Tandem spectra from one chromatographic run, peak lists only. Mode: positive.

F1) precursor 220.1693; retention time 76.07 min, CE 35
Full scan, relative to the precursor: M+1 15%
x=121.988 y=999,
x=122.999 y=599,
x=104.999 y=255,
x=106.064 y=142

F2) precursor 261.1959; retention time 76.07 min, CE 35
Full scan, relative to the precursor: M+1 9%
x=243.197 y=999,
x=175.031 y=155,
x=217.101 y=148,
x=201.108 y=145,
x=203.077 y=132,
x=147.140 y=131,
x=163.006 y=122,
x=219.197 y=118,
x=215.180 y=111,
x=135.088 y=99,
x=205.036 y=96,
x=160.966 y=92,
x=173.204 y=85,
x=229.159 y=85,
x=159.135 y=82,
x=225.200 y=80,
x=189.203 y=78,
x=220.108 y=76,
x=130.997 y=76,
x=197.167 y=62,
x=191.210 y=60,
x=144.859 y=59,
x=233.090 y=58,
x=177.155 y=57,
x=246.059 y=53,
x=149.058 y=52,
x=121.026 y=46,
x=217.954 y=41

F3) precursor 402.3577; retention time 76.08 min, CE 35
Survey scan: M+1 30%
x=283.304 y=999

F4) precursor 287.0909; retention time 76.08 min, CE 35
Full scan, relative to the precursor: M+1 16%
x=202.999 y=999,
x=204.019 y=136,
x=201.046 y=20,
x=215.011 y=11

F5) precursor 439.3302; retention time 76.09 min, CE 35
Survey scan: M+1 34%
x=220.128 y=999,
x=421.287 y=34

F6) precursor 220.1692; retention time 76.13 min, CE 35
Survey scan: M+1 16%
x=121.996 y=999,
x=104.984 y=222

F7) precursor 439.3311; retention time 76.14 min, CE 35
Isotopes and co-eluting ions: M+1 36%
x=220.128 y=999,
x=421.300 y=33

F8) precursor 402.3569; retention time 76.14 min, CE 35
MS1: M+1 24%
x=283.268 y=999

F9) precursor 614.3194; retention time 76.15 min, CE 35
x=596.379 y=999,
x=595.551 y=828,
x=539.530 y=226,
x=504.409 y=206,
x=395.268 y=200,
x=471.301 y=161,
x=597.341 y=158,
x=425.505 y=152,
x=396.240 y=147,
x=441.328 y=145,
x=277.196 y=142,
x=549.245 y=124,
x=554.488 y=122,
x=581.355 y=113,
x=567.501 y=113,
x=553.658 y=111,
x=387.432 y=110,
x=569.649 y=105,
x=432.742 y=103,
x=197.058 y=102,
x=592.924 y=99,
x=578.062 y=96,
x=464.318 y=92,
x=490.417 y=92,
x=417.461 y=91,
x=337.292 y=82,
x=485.658 y=80,
x=240.994 y=80

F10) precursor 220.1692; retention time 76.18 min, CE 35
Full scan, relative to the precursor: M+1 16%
x=121.998 y=999,
x=104.977 y=249

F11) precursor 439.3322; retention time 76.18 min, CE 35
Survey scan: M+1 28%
x=220.161 y=999,
x=421.377 y=30

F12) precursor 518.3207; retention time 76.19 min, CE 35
x=184.011 y=999,
x=500.427 y=712

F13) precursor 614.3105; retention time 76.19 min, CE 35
x=596.467 y=999,
x=595.404 y=753,
x=395.310 y=438,
x=520.371 y=381,
x=581.638 y=359,
x=471.177 y=347,
x=554.678 y=337,
x=425.481 y=327,
x=604.593 y=285,
x=570.816 y=261,
x=366.659 y=239,
x=540.257 y=234,
x=365.307 y=231,
x=499.744 y=229,
x=480.102 y=217,
x=598.243 y=206,
x=538.510 y=203,
x=521.511 y=198,
x=546.423 y=198,
x=455.350 y=197,
x=415.272 y=194,
x=522.161 y=191,
x=271.246 y=188,
x=583.830 y=177,
x=440.422 y=175,
x=555.470 y=174,
x=379.114 y=173,
x=293.194 y=172

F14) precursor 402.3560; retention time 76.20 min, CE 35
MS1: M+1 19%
x=283.291 y=999

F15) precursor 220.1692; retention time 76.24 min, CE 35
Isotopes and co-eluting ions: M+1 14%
x=121.996 y=999,
x=105.008 y=284

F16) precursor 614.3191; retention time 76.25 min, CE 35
x=596.491 y=999,
x=595.572 y=800,
x=395.379 y=765,
x=604.680 y=483,
x=553.204 y=340,
x=303.242 y=304,
x=471.410 y=284,
x=554.821 y=280,
x=577.643 y=280,
x=457.375 y=234,
x=319.086 y=231,
x=581.531 y=227,
x=485.426 y=225,
x=461.511 y=206,
x=451.007 y=200,
x=506.336 y=194,
x=567.541 y=194,
x=597.511 y=193,
x=582.636 y=158,
x=318.092 y=157,
x=269.148 y=156,
x=348.279 y=156,
x=324.079 y=145,
x=279.025 y=142,
x=327.276 y=139,
x=396.654 y=133,
x=351.411 y=131,
x=443.758 y=131

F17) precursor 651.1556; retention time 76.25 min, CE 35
x=271.086 y=999,
x=519.145 y=608,
x=433.180 y=64,
x=565.274 y=60,
x=633.390 y=30,
x=475.297 y=29,
x=632.378 y=28,
x=403.105 y=20,
x=313.140 y=16,
x=605.480 y=15,
x=604.505 y=12,
x=501.305 y=12,
x=591.168 y=12,
x=578.120 y=11,
x=378.965 y=10

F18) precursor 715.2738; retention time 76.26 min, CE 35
x=696.703 y=999,
x=697.632 y=576,
x=641.098 y=372,
x=370.228 y=329,
x=654.523 y=313,
x=683.652 y=259,
x=484.180 y=241,
x=687.112 y=214,
x=581.175 y=203,
x=539.725 y=197,
x=378.373 y=179,
x=559.322 y=170,
x=691.878 y=170,
x=645.296 y=162,
x=255.219 y=158,
x=627.538 y=158,
x=398.430 y=155,
x=575.151 y=153,
x=507.341 y=143,
x=471.384 y=137,
x=671.617 y=136,
x=461.046 y=136,
x=659.049 y=129,
x=251.284 y=129,
x=563.569 y=127,
x=383.464 y=126,
x=349.318 y=120,
x=497.663 y=117

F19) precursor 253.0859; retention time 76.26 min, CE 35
x=150.977 y=999,
x=238.170 y=300,
x=225.182 y=266,
x=235.221 y=221,
x=179.080 y=107,
x=129.023 y=101,
x=152.096 y=96,
x=197.006 y=76,
x=195.045 y=71,
x=183.235 y=38,
x=167.065 y=35,
x=155.193 y=33,
x=212.114 y=33,
x=224.135 y=31,
x=103.011 y=30,
x=217.078 y=26,
x=160.984 y=26,
x=119.018 y=25,
x=165.183 y=25,
x=122.993 y=23,
x=133.143 y=22,
x=169.027 y=22,
x=208.038 y=22,
x=159.828 y=21,
x=231.807 y=21,
x=195.826 y=19,
x=111.032 y=18,
x=239.061 y=17

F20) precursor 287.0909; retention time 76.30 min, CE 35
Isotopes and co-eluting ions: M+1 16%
x=202.956 y=999,
x=201.022 y=26,
x=215.083 y=14

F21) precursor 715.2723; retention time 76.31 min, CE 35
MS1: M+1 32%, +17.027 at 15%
x=696.672 y=999,
x=697.320 y=666,
x=349.079 y=285,
x=662.533 y=275,
x=699.043 y=199,
x=347.064 y=178,
x=414.510 y=174,
x=625.253 y=168,
x=624.060 y=165,
x=233.294 y=163,
x=448.919 y=160,
x=436.197 y=160,
x=461.186 y=157,
x=409.128 y=155,
x=693.070 y=152,
x=563.475 y=148,
x=682.974 y=146,
x=507.018 y=138,
x=464.242 y=137,
x=602.418 y=128,
x=507.671 y=123,
x=415.376 y=121,
x=573.372 y=118,
x=505.656 y=116,
x=669.781 y=112,
x=406.773 y=109,
x=635.765 y=104,
x=603.413 y=103

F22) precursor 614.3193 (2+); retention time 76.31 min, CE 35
x=595.371 y=999,
x=596.454 y=504,
x=578.343 y=181,
x=395.256 y=155,
x=510.032 y=154,
x=396.374 y=125,
x=222.023 y=110,
x=334.126 y=109,
x=524.420 y=105,
x=393.380 y=105,
x=569.600 y=104,
x=577.392 y=102,
x=504.352 y=99,
x=542.707 y=91,
x=421.371 y=88,
x=580.752 y=87,
x=223.138 y=81,
x=242.537 y=81,
x=425.198 y=79,
x=277.314 y=77,
x=471.432 y=77,
x=487.224 y=77,
x=597.433 y=75,
x=360.499 y=75,
x=285.274 y=74,
x=545.375 y=73,
x=407.047 y=73,
x=303.375 y=71

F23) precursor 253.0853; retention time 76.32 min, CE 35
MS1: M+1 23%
x=151.064 y=999,
x=235.226 y=232,
x=152.019 y=146,
x=225.232 y=146,
x=238.089 y=137,
x=128.983 y=122,
x=196.974 y=118,
x=211.121 y=94,
x=165.190 y=80,
x=179.104 y=58,
x=207.078 y=55,
x=167.105 y=53,
x=123.067 y=43,
x=195.174 y=42,
x=209.200 y=34,
x=177.087 y=34,
x=169.047 y=33,
x=155.080 y=29,
x=217.227 y=26,
x=133.023 y=25,
x=222.946 y=25,
x=239.226 y=25,
x=192.940 y=23,
x=210.055 y=23,
x=175.044 y=20,
x=122.157 y=18,
x=153.838 y=18,
x=103.062 y=16

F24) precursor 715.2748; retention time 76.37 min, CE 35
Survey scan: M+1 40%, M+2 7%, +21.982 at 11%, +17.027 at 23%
x=697.527 y=999,
x=696.403 y=648,
x=678.422 y=485,
x=643.784 y=348,
x=671.470 y=286,
x=487.103 y=273,
x=634.353 y=226,
x=617.810 y=219,
x=618.957 y=217,
x=212.895 y=209,
x=669.703 y=180,
x=572.619 y=178,
x=641.760 y=177,
x=328.308 y=177,
x=670.637 y=173,
x=581.315 y=150,
x=448.297 y=150,
x=499.483 y=137,
x=648.486 y=127,
x=602.570 y=119,
x=615.416 y=119,
x=324.203 y=118,
x=625.388 y=116,
x=561.569 y=112,
x=668.356 y=110,
x=426.086 y=106,
x=657.335 y=105,
x=573.445 y=100

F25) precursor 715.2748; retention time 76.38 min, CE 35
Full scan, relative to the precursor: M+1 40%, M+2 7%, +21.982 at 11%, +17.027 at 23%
x=463.196 y=999,
x=697.813 y=826,
x=669.644 y=566,
x=699.042 y=425,
x=521.544 y=395,
x=572.646 y=343,
x=623.476 y=277,
x=598.534 y=277,
x=670.448 y=228,
x=406.422 y=216,
x=701.370 y=192,
x=454.370 y=184,
x=494.322 y=182,
x=687.347 y=178,
x=689.189 y=176,
x=555.685 y=162,
x=707.085 y=153,
x=502.338 y=147,
x=297.321 y=141,
x=620.023 y=136,
x=574.658 y=135,
x=690.840 y=133,
x=595.396 y=129,
x=497.831 y=129,
x=412.871 y=128,
x=679.493 y=126,
x=415.665 y=120,
x=681.506 y=119

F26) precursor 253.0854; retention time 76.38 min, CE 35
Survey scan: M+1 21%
x=150.999 y=999,
x=235.195 y=256,
x=238.074 y=131,
x=225.147 y=113,
x=152.046 y=101,
x=129.080 y=90,
x=197.070 y=76,
x=169.037 y=59,
x=195.165 y=44,
x=179.137 y=39,
x=167.195 y=33,
x=211.013 y=33,
x=192.961 y=32,
x=94.990 y=27,
x=165.086 y=26,
x=215.104 y=25,
x=122.921 y=25,
x=217.200 y=22,
x=175.099 y=22,
x=107.057 y=21,
x=199.200 y=20,
x=161.205 y=19,
x=104.992 y=17,
x=125.086 y=17,
x=243.987 y=17,
x=182.896 y=17,
x=159.040 y=16,
x=251.168 y=15

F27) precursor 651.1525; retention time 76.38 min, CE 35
x=271.072 y=999,
x=519.143 y=623,
x=433.105 y=50,
x=565.259 y=47,
x=475.210 y=39,
x=632.412 y=28,
x=633.807 y=27,
x=403.096 y=21,
x=604.557 y=15,
x=501.150 y=15,
x=313.167 y=13,
x=564.625 y=11,
x=615.807 y=10

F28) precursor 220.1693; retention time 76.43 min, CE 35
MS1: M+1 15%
x=122.038 y=999,
x=123.112 y=537,
x=104.995 y=233,
x=106.097 y=127

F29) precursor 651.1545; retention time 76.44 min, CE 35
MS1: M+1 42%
x=271.159 y=999,
x=519.133 y=609,
x=433.167 y=56,
x=633.389 y=49,
x=565.191 y=48,
x=475.197 y=36,
x=632.327 y=26,
x=403.229 y=13,
x=615.311 y=13,
x=641.468 y=11,
x=501.050 y=11,
x=313.235 y=10

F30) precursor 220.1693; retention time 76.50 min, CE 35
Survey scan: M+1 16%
x=122.008 y=999,
x=122.996 y=386,
x=104.996 y=260,
x=106.028 y=91

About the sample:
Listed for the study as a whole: Petroselinum crispum, blank sample
Instrument: LTQ-FT (Thermo Fisher Scientific)
Sample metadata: organism: Petroselinum crispum; cultivar: Paramount; treatment: cultivation shelf grown, 34S labeled; tissue: shoot
Study: LC-MS analysis of parsley
